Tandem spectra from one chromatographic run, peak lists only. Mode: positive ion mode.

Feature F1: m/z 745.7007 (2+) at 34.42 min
**HIGH** 105.0698,384.3254,385.3279,386.3421,387.3431,401.3524
**MID** 117.0698,131.0853,355.2993,665.5925

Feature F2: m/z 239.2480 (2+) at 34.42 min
**HIGH** 239.2477
**MID** 157.1698
**LOW** 68.8887,89.0596,116.9677,130.1590,156.6336,197.0408,214.8394,234.5490

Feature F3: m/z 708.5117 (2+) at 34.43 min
**HIGH** 439.2017,495.2669,551.3264,607.3875
**MID** 262.4594,314.4625,383.1367,464.6691,611.0750,653.5894

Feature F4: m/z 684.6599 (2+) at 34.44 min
**HIGH** 100.1121,105.0697,131.0851,382.3870,383.3897,384.3261,385.3284,402.3539,648.6349
**MID** 384.3909

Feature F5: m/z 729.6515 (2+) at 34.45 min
**HIGH** 105.0698,131.0854,384.3251,385.3284,401.3519,412.3562
**MID** 117.0697,145.1013,386.3410,429.3836

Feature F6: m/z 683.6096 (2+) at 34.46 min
**HIGH** 100.1120,381.3832,382.3864,383.3900,384.3255,647.6346
**MID** 101.1152,105.0697,365.3598,401.3533

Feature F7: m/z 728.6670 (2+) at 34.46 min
**HIGH** 105.0696,384.3257,401.3528
**MID** 117.0697,131.0855,355.2987,367.2983,386.3408,647.6341,665.5878

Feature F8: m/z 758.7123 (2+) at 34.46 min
**HIGH** 74.0964,105.0699,384.3248,414.3732
**MID** 131.0856,355.2991,386.3405,401.3525,431.3972,460.1314

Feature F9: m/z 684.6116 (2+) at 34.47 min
**HIGH** 100.1121,105.0697,382.3857,383.3900,384.3258,385.3293,402.3540,648.6391
**MID** 131.0853,401.3517

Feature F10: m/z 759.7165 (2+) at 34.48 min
**HIGH** 59.0605,74.0964
**MID** 105.0698,139.8474,384.3266,385.3281,401.3540,402.3565,414.3704,415.3746

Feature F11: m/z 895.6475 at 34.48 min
**HIGH** 116.9678,195.0360
**MID** 696.2562
**LOW** 68.0930,176.0135,303.7931,326.1147,432.2018,511.8665,695.6922

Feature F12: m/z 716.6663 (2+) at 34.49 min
**HIGH** 105.0697,384.3256,386.3412,401.3525
**MID** 117.0697,122.0960,131.0853,358.3097,387.3454,403.3661

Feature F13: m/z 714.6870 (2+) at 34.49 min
**HIGH** 105.0698,386.3412
**MID** 122.0964,384.3253,385.3292,403.3675,414.3717,415.3752
**LOW** 106.0732,490.6991

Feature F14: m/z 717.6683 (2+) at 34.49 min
**HIGH** 105.0697,384.3246,386.3423,387.3448,401.3537
**MID** 122.0963,372.3258,382.3122,385.3298,417.3472

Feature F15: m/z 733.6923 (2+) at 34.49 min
**HIGH** 105.0697,384.3252,385.3283,386.3332,387.3429,388.3472,401.3514,402.3537
**MID** 106.0733,117.0698

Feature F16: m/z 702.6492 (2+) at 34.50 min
**HIGH** 105.0699,384.3257,385.3289,401.3524,402.3554
**MID** 117.0698,131.0855,355.2992,356.3022,358.3098

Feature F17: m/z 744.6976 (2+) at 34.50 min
**HIGH** 105.0698,384.3252,386.3416,401.3520
**MID** 59.0606,60.0809,122.0961,131.0856,355.2997,403.3670

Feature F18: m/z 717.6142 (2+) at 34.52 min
**HIGH** 105.0698,384.3255,386.3418,387.3445,401.3531
**MID** 122.0964,131.0856,372.3250,385.3291,417.3481

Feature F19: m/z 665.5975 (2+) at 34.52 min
**HIGH** 100.1119,381.3831,383.3990,647.6438
**MID** 117.1386,364.3567,366.3727
**LOW** 83.0854,105.0696,384.3250

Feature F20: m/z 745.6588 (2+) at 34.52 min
**HIGH** 105.0698,384.3255,385.3284,386.3402,387.3433,401.3528
**MID** 117.0696,131.0853,402.3533,404.3697

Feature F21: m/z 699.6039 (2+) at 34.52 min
**HIGH** 105.0698,382.3090,384.3242
**MID** 117.0696,122.0963,131.0852,399.3356,400.3580,401.3531,417.3461

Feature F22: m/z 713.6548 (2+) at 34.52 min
**HIGH** 105.0699,384.3256,414.3723
**MID** 122.0963,131.0856,201.1631,355.3018,386.3409,401.3518,431.4007

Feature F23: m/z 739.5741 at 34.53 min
**HIGH** 739.5771
**MID** 59.0605,103.0973,245.1761,266.7608,313.0183,354.8606,505.5358
**LOW** 145.8928,331.2560

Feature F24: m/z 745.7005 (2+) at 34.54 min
**HIGH** 105.0697,384.3261,385.3275,386.3402,387.3439,401.3535
**MID** 131.0854,402.3537,404.3702,665.5969

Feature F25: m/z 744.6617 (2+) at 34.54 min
**HIGH** 105.0699,384.3259,386.3412,401.3519
**MID** 60.0809,131.0855,355.2993,382.3106,403.3685,667.6124

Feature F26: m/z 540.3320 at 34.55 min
**HIGH** 102.9872,215.1233,399.0845,409.2692

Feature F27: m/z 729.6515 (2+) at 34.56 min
**HIGH** 105.0699,117.0698,131.0855,384.3250,401.3531,412.3570
**MID** 385.3284,386.3412,402.3567,429.3830

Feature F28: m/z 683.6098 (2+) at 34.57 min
**HIGH** 100.1119,381.3834,382.3863,383.3898,384.3253,647.6349
**MID** 101.1153,105.0698,365.3590,401.3516

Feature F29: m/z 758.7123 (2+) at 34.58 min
**HIGH** 74.0964,384.3256,401.3520,414.3726
**MID** 105.0696,117.0699,131.0857,355.2986,386.3421,431.3972

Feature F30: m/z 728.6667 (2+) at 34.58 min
**HIGH** 384.3255,401.3531
**MID** 105.0696,117.0697,122.0967,131.0855,145.1009,355.2994,386.3404,665.6030

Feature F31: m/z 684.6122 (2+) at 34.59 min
**HIGH** 100.1120,105.0698,117.0696,381.3828,382.3864,383.3886,384.3253,385.3290,402.3544,648.6361

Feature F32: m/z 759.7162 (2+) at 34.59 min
**HIGH** 59.0605,74.0964
**MID** 105.0698,384.3257,385.3265,401.3528,402.3546,414.3708,415.3752,775.2855

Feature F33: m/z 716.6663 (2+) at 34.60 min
**HIGH** 105.0698,384.3260,386.3412,401.3513
**MID** 117.0696,122.0963,355.2980,358.3092,387.3447,403.3673

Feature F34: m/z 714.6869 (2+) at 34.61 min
**HIGH** 105.0698,386.3414
**MID** 122.0961,384.3239,385.3299,403.3694,414.3717,415.3746
**LOW** 131.0854,401.3540

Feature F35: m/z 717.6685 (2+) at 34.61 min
**HIGH** 105.0698,384.3259,401.3527
**MID** 131.0849,372.3245,385.3278,386.3423,387.3454,399.3346,417.3478

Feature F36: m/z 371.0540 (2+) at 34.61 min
**HIGH** 116.9677,195.0359
**MID** 71.0856,101.0597,111.0439,129.0544,147.0648
**LOW** 268.9479,310.9964,329.0075

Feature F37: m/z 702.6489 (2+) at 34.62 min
**HIGH** 105.0699,384.3253,385.3290,401.3518,402.3556
**MID** 117.0697,131.0854,356.3022,358.3098,666.6027

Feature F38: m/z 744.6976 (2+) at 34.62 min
**HIGH** 105.0700,384.3258,386.3416,401.3523
**MID** 60.0810,117.0699,122.0964,131.0856,355.2995,403.3692

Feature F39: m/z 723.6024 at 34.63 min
**HIGH** 723.5994
**LOW** 80.9407,144.1076,153.1891

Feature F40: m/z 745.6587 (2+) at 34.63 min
**HIGH** 105.0698,384.3263,385.3310,386.3412,387.3456,401.3544
**MID** 117.0698,131.0852,402.3543,665.5959

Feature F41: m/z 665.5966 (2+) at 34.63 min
**HIGH** 100.1120,381.3835,383.3990,647.6442
**MID** 83.0857,117.1385,364.3571,366.3728
**LOW** 105.0699,384.3247

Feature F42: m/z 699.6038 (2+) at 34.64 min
**HIGH** 105.0698,382.3098,384.3253,401.3532
**MID** 117.0703,131.0854,355.2968,399.3379,417.3474,663.5803

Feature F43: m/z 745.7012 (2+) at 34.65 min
**HIGH** 105.0697,384.3258,385.3291,386.3426,387.3441,401.3546
**MID** 117.0697,131.0854,402.3541,665.5948

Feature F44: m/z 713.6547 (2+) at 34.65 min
**HIGH** 105.0697,384.3249,414.3725
**MID** 131.0857,354.4351,355.3015,386.3422,401.3516,431.3980,432.6485

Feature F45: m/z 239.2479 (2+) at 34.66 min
**HIGH** 239.2479
**MID** 157.1699
**LOW** 62.9820,89.0597,116.9677,130.1586,133.0857,150.2173,195.0363,197.0414

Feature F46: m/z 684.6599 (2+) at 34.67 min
**HIGH** 100.1120,105.0697,382.3883,383.3899,384.3250,385.3283,648.6378
**MID** 117.0696,131.0854,402.3550

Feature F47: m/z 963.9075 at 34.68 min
**HIGH** 100.1119,381.3832,645.6272
**MID** 364.3571,459.4538,557.6215
**LOW** 117.1384,458.2152,467.4414,550.5669

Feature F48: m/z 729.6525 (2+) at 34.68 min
**HIGH** 105.0700,384.3250,385.3275,401.3533,412.3565
**MID** 117.0697,131.0855,386.3413,402.3548,429.3836

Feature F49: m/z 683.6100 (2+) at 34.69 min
**HIGH** 100.1119,381.3838,382.3866,383.3896,384.3258,647.6351
**MID** 101.1153,105.0699,365.3593,401.3521

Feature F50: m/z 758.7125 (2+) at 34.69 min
**HIGH** 74.0964,105.0697,384.3255,414.3722
**MID** 91.9912,117.0696,131.0854,386.3394,401.3517,431.3971

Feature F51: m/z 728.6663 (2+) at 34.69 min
**HIGH** 105.0697,384.3252,401.3521
**MID** 117.0697,131.0853,355.2984,382.3859,386.3403,647.6230,665.5990

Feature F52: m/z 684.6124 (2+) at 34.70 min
**HIGH** 100.1121,105.0698,117.0699,382.3872,383.3914,384.3250,385.3295,402.3553,648.6397
**MID** 131.0855

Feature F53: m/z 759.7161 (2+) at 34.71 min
**HIGH** 59.0606,74.0964
**MID** 105.0699,131.0850,278.2694,384.3247,385.3279,401.3519,414.3716,415.3735

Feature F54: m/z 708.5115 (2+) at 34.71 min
**HIGH** 495.2642,551.3244,607.3867
**MID** 63.7365,77.5037,114.6695,307.9600,349.4322,439.2013,461.7336

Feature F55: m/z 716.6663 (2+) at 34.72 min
**HIGH** 105.0698,384.3248,386.3414
**MID** 131.0855,358.3095,372.3261,387.3451,388.3455,401.3502,403.3685

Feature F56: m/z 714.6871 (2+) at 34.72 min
**HIGH** 105.0698,386.3413
**MID** 122.0964,384.3258,403.3677,414.3735,415.3759
**LOW** 385.3281,401.3495,512.6503

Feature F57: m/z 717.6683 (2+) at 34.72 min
**HIGH** 105.0698,384.3257,387.3452
**MID** 122.0964,131.0854,372.3260,385.3295,386.3436,401.3509,417.3464

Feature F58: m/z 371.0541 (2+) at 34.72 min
**HIGH** 116.9680,195.0359
**MID** 57.0701,101.0595,111.0440,129.0542,147.0649,268.9491
**LOW** 325.3294,329.0083

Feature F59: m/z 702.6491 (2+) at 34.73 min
**HIGH** 105.0698,384.3255,385.3289,401.3519,402.3557
**MID** 117.0698,131.0854,356.3029,358.3097,666.5990

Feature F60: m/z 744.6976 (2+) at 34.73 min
**HIGH** 105.0698,384.3259,386.3407,401.3510
**MID** 60.0808,117.0698,355.2979,382.3106,399.3357,403.3704

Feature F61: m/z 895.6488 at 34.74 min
**HIGH** 116.9677,195.0358
**MID** 384.3252
**LOW** 91.9910,199.2395,251.8496,451.4079,486.6674,649.2202,698.2731

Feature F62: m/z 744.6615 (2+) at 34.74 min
**HIGH** 105.0697,384.3253,386.3415,401.3511
**MID** 60.0808,131.0854,355.3009,382.3093,399.3363,403.3664

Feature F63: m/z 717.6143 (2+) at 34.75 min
**HIGH** 105.0697,384.3256,387.3448,401.3522,417.3467
**MID** 122.0963,131.0854,372.3257,385.3287,386.3405

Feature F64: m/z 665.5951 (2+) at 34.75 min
**HIGH** 100.1120,381.3834,383.3988,647.6436
**MID** 117.1385,364.3568,366.3726,384.3257
**LOW** 55.0544,83.0855

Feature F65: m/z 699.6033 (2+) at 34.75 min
**HIGH** 105.0698,382.3102,384.3255,399.3367,401.3526
**MID** 122.0963,131.0856,171.1175,400.3167,417.3471

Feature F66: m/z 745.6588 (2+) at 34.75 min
**HIGH** 105.0699,384.3244,385.3272,386.3406,387.3438,401.3517
**MID** 60.0808,131.0856,355.2981,402.3540

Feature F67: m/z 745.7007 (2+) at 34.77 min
**HIGH** 105.0698,384.3251,385.3291,386.3420,387.3435,401.3531
**MID** 131.0854,402.3542,403.3683,665.5936

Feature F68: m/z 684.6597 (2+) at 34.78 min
**HIGH** 100.1119,105.0698,382.3864,383.3906,384.3258,384.3910,385.3281,648.6371
**MID** 131.0853,402.3547

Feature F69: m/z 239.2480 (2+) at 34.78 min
**HIGH** 239.2477
**MID** 157.1699
**LOW** 68.1030,89.0595,116.9679,135.7669,138.9039,155.9936,172.9101,245.4592

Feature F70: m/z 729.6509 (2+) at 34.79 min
**HIGH** 105.0698,131.0854,384.3249,401.3515,412.3586
**MID** 117.0699,355.3000,385.3267,386.3386,429.3822

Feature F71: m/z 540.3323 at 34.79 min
**HIGH** 98.1335,297.8522,347.7166,389.2012

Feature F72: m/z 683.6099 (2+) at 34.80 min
**HIGH** 100.1119,381.3834,382.3864,383.3899,384.3253,647.6345
**MID** 101.1151,105.0696,365.3596,401.3521

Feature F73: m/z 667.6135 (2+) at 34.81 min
**HIGH** 100.1121,105.0699,382.3882,383.3943,384.3264,384.4006,386.3409,649.6524
**MID** 101.1153,381.3827

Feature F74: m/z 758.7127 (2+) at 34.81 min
**HIGH** 74.0963,105.0697,384.3263,401.3528,414.3733
**MID** 117.0695,131.0854,386.3388,431.3931,695.6336

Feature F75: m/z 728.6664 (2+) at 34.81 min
**HIGH** 105.0698,384.3258,401.3519
**MID** 117.0693,122.0963,131.0857,173.1312,355.2984,386.3403,665.5958

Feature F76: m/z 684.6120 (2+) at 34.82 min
**HIGH** 100.1119,105.0698,131.0854,382.3862,383.3900,384.3246,384.3924,385.3294,648.6395
**MID** 381.3810

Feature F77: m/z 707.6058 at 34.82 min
**HIGH** 707.6060
**MID** 652.2137
**LOW** 121.0089,446.3938

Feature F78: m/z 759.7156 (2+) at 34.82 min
**HIGH** 59.0605,74.0964
**MID** 88.6685,105.0698,384.3266,385.3286,401.3519,402.3592,414.3741,415.3751

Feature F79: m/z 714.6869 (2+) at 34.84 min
**HIGH** 105.0697,386.3412
**MID** 91.9983,384.3250,403.3688,414.3716,415.3762
**LOW** 122.0959,385.3276,483.1302

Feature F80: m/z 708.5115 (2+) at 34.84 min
**HIGH** 439.2021,495.2644,551.3266
**MID** 121.0799,355.9735,513.8376,607.3853,663.4533,695.8474,697.4819

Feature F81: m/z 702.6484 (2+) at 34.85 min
**HIGH** 105.0697,384.3254,385.3286,401.3518,402.3546
**MID** 117.0696,131.0855,356.3025,358.3096,666.5989

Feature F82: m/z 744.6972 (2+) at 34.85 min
**HIGH** 105.0697,384.3254,386.3414,401.3518
**MID** 60.0808,122.0963,131.0854,355.2999,399.3355,403.3680

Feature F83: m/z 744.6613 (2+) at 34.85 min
**HIGH** 105.0698,384.3248,386.3413,401.3517
**MID** 60.0808,117.0698,131.0853,355.2982,382.3097,403.3674

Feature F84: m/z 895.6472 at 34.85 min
**HIGH** 116.9678,195.0358
**MID** 384.3296
**LOW** 70.0427,206.9919,861.9017

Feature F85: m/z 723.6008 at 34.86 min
**HIGH** 78.8608,90.8196,91.9913,94.2983,126.3136,126.3503,127.3759,137.4075,505.4554

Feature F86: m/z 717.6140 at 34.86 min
**HIGH** 208.0672,241.7501,353.2383,477.9086,493.0203,508.2942,539.0153,565.7090,568.0427,585.2422

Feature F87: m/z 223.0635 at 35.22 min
**HIGH** 223.0623
**MID** 105.9285,122.1020,138.9554

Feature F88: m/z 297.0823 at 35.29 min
**HIGH** 281.0506,283.0308
**MID** 73.0467,82.9875,85.1011,93.9245,93.9668,266.9966,271.2984

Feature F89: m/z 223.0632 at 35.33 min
**HIGH** 223.0628
**MID** 57.9885,81.9129,140.9825,207.0318

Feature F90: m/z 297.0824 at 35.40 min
**HIGH** 281.0500,283.0295
**MID** 73.0468,91.0574,113.0957,225.0430,265.0196,266.9988,269.2523,279.2308

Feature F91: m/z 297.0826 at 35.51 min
**HIGH** 281.0500,283.0299
**MID** 73.0468,91.0573,225.0426,266.9971
**LOW** 97.9677,216.2763,223.2123,265.0211

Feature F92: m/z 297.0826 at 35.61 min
**HIGH** 281.0507,283.0302
**MID** 73.0467,91.0575,225.0429,265.0199,266.9988
**LOW** 180.8692,195.9638,279.2313

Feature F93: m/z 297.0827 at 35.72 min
**HIGH** 281.0504,283.0304
**MID** 73.0468,91.0575,225.0426,265.0195,266.9990
**LOW** 68.0995,126.8973,279.2322

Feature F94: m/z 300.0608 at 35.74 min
**HIGH** 51.9710,257.7366,284.0474,286.0289

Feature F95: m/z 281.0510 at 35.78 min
**HIGH** 137.0822,179.0927,221.1393,281.0503
**MID** 73.0468,91.0575,120.8775,161.0823,265.0227,266.9986

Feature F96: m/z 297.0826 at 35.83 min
**HIGH** 281.0505,283.0301
**MID** 73.0468,91.0572,225.0423,265.0186,266.9985
**LOW** 125.9175,267.0233

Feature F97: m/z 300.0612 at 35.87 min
**HIGH** 88.9437,107.0699,227.0682,286.0295

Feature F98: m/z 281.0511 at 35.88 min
**HIGH** 137.0823,179.0926,221.1392,266.9982,281.0498
**MID** 73.0467,91.0574,161.0820,211.0242,265.0190

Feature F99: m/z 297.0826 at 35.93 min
**HIGH** 281.0502,283.0300
**MID** 73.0468,91.0572,225.0422,265.0200,266.9981
**LOW** 281.0783,282.9981

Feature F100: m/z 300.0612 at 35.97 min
**HIGH** 83.2760,103.7924,117.1453,121.0684,151.7928,190.8404

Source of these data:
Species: Homo sapiens
Mass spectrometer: Thermo Q Exactive Orbitrap
Sample: genotype: wild type; strain: A549; method: reversed phase C30, positive mode; time: 24 hours; material: lung cancer cells; sample source: A549 cell line
Dataset: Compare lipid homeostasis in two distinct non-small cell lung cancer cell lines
